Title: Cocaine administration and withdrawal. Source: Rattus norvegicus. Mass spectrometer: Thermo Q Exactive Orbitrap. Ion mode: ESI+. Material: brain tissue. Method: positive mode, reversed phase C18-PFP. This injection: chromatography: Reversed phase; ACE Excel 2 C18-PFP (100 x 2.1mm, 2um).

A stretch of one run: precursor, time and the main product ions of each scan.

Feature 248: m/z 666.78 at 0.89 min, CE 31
411.47/439,443.51/76,464.19/90,486.80/307,495.22/1000,504.23/529,521.40/105,527.09/361,550.28/286,578.08/365,585.39/396,598.29/481,627.74/265,648.40/616,649.21/150

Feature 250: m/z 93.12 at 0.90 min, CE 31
57.12/87,75.08/1000

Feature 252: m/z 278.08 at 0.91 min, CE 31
260.12/1000

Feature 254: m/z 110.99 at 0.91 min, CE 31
55.28/143,65.15/103,67.14/111,68.30/457,69.21/894,81.94/313,83.13/899,84.29/77,93.10/1000,94.14/59,111.28/117

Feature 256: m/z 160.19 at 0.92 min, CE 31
60.15/697,83.04/63,101.09/1000

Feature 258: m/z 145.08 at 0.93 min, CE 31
85.12/1000,86.15/64,99.10/125,103.19/54,127.08/744

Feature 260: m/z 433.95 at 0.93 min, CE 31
254.45/46,255.07/379,324.91/294,353.29/52,415.79/65,416.69/1000

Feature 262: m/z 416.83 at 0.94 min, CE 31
122.99/146,136.29/190,244.09/354,253.14/217,254.48/700,255.19/790,324.47/328,325.09/664,329.17/206,334.60/168,344.76/207,354.32/249,370.28/153,373.20/145,390.11/220,398.11/818,399.10/1000,400.40/164

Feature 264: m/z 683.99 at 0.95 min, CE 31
324.89/545,486.13/359,486.86/1000,504.56/118,648.15/202,648.76/423,666.28/52,666.91/91

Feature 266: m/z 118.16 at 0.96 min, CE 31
72.21/1000

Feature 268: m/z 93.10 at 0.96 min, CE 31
57.14/161,75.17/1000

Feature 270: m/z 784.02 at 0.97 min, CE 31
271.02/55,288.89/69,324.89/1000,485.97/166,486.81/729,504.85/40,648.63/164,666.71/57

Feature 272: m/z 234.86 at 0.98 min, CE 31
118.09/1000,217.04/84

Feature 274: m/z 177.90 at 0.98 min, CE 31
118.11/117,131.10/669,132.04/147,136.14/52,146.08/326,147.99/53,149.10/925,149.95/1000,151.14/62,159.11/129,160.04/312,164.02/44

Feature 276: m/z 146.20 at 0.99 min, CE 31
60.13/120,85.14/199,86.21/290,87.10/773,99.19/40,104.13/657,127.08/257,128.12/1000,129.06/502

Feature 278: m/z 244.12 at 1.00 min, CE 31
112.19/1000

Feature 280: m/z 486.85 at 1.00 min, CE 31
244.01/1000

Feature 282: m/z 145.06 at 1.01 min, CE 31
60.21/138,85.11/1000,86.20/312,87.09/755,99.18/98,103.31/102,104.17/632,127.05/834,128.12/895,129.11/391

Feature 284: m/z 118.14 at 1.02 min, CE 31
72.12/1000

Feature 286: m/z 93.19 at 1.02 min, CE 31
57.10/113,75.07/1000

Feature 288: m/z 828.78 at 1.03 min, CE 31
325.00/500,486.49/1000,487.26/362,602.97/250,648.08/491,704.05/167,725.71/363,763.40/107,767.05/341,793.59/148,810.50/499

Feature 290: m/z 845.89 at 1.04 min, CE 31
325.34/141,502.83/366,755.28/1000,762.08/420,787.62/263

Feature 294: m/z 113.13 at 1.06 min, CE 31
67.97/240,69.10/173,70.07/162,71.12/213,79.23/344,83.18/43,84.18/176,85.23/217,86.19/129,95.12/1000,96.09/612,97.17/224,113.14/254

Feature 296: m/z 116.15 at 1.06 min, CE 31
70.08/1000,84.02/47

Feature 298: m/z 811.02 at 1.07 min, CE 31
324.26/80,324.96/674,468.15/51,486.53/1000,648.45/545,649.11/370,730.44/41,793.24/61

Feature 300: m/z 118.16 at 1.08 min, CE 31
72.11/1000

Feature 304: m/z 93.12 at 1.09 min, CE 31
57.18/106,75.12/1000

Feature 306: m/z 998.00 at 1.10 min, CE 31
324.90/690,485.80/102,486.78/1000,648.02/90,648.73/520,666.67/110,810.85/157,828.96/78

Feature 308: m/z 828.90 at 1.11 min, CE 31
288.76/130,324.87/529,485.60/385,486.59/1000,487.28/58,648.24/231,648.97/267,660.88/73,666.56/145,809.29/90,810.47/266,811.09/194

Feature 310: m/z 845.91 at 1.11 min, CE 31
661.10/101,667.82/295,672.33/1000,714.87/193,812.63/762,825.17/373,828.20/344

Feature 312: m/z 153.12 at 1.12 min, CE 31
107.05/320,136.04/1000

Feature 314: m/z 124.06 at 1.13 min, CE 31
79.89/14,81.12/47,95.12/30,96.18/55,96.90/15,106.11/51,107.44/25,124.03/1000

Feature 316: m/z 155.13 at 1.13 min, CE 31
107.12/88,108.11/314,109.10/308,136.20/75,137.09/997,138.07/1000

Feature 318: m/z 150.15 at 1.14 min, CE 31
104.09/303,133.03/1000

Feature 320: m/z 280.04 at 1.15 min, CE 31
262.09/1000

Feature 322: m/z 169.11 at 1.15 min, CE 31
123.13/47,125.97/58,141.05/1000,142.15/58,150.52/56,151.18/234,152.05/257

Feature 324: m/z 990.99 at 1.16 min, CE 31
307.01/135,486.92/978,523.93/309,648.94/1000,663.67/294,665.34/246,665.96/325,706.40/281,791.19/147,810.95/894,826.34/205,827.42/655,866.24/277,889.56/606,928.76/413,971.51/520,972.25/352,972.98/302

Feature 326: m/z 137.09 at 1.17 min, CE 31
65.04/65,73.12/56,81.11/210,90.13/266,91.12/74,94.26/32,95.22/260,99.48/63,100.17/150,101.20/134,108.22/90,109.02/66,110.12/130,118.11/71,118.97/755,137.07/1000

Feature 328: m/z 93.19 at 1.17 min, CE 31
57.15/101,75.05/1000

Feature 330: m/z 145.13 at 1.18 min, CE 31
85.10/1000,86.07/65,103.14/50,127.06/442

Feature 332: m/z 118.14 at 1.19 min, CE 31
72.12/1000

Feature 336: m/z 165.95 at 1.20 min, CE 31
120.18/89,123.16/74,124.14/48,133.04/90,138.10/67,146.95/80,148.32/170,149.08/1000

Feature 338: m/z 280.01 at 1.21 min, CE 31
221.26/55,262.18/1000

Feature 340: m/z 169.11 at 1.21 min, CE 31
107.09/89,109.11/61,123.13/142,124.08/78,136.95/55,140.25/64,141.11/471,150.24/123,151.08/1000,152.10/92

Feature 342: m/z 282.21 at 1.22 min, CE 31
150.14/1000,263.11/49

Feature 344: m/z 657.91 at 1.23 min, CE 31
241.36/185,315.55/309,325.13/116,397.74/1000,401.20/124,417.24/125,509.91/149,519.47/201,526.43/316,558.73/224,567.93/784,576.11/516,588.63/248,614.12/456,630.99/404,638.77/273,639.55/184

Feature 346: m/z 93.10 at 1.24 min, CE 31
57.14/122,75.06/1000

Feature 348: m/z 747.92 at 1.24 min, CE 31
259.31/94,274.72/187,381.41/996,398.44/144,501.78/889,506.13/690,528.31/874,620.98/204,648.66/134,667.61/923,675.27/470,676.42/1000,728.47/888,730.03/568

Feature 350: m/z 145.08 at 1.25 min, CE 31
85.08/1000,86.09/65,103.13/51,127.08/445

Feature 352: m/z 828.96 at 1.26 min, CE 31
324.83/256,486.61/882,557.41/62,576.54/58,648.62/1000,729.16/64,730.05/82,738.46/146,758.49/56,810.29/292,810.97/351

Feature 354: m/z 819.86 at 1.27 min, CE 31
329.51/297,407.13/700,536.79/459,546.73/207,565.54/235,592.54/217,596.79/212,619.88/212,650.12/385,660.79/171,728.45/157,732.28/194,737.28/194,751.55/148,760.15/200,765.23/1000,770.14/226,803.66/254

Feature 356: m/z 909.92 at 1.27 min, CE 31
315.17/83,354.26/259,486.95/69,584.90/524,611.85/375,648.37/462,687.16/148,692.54/264,740.37/1000,752.40/69,788.54/208,832.56/414,848.57/314,849.41/88

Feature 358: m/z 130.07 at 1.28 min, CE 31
84.07/1000

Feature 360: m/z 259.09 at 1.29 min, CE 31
110.08/285,127.08/1000,130.07/969,241.08/58,242.12/89

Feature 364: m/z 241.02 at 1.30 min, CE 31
84.13/231,128.11/284,144.14/161,196.14/1000,197.15/102,213.17/61,223.14/60,224.16/47,241.23/52

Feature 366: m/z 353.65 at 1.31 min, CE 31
110.20/215,156.13/1000,225.09/204,238.05/158,266.31/79,268.29/58,269.19/60,280.95/79,307.19/174,308.43/69,317.47/65,318.29/95,323.79/72,330.34/72,335.17/463,336.08/397,337.08/60,343.79/98

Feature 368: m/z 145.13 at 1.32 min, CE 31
85.13/1000,86.12/63,103.13/51,127.05/441

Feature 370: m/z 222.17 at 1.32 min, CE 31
125.17/120,175.22/53,176.12/1000,177.07/399,181.06/148,205.08/44,206.03/68

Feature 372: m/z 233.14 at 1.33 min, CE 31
86.07/104,104.08/1000,170.09/63,187.10/53,197.13/41,215.35/122,216.10/790

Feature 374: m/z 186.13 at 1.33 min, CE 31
140.15/167,168.19/58,169.13/1000
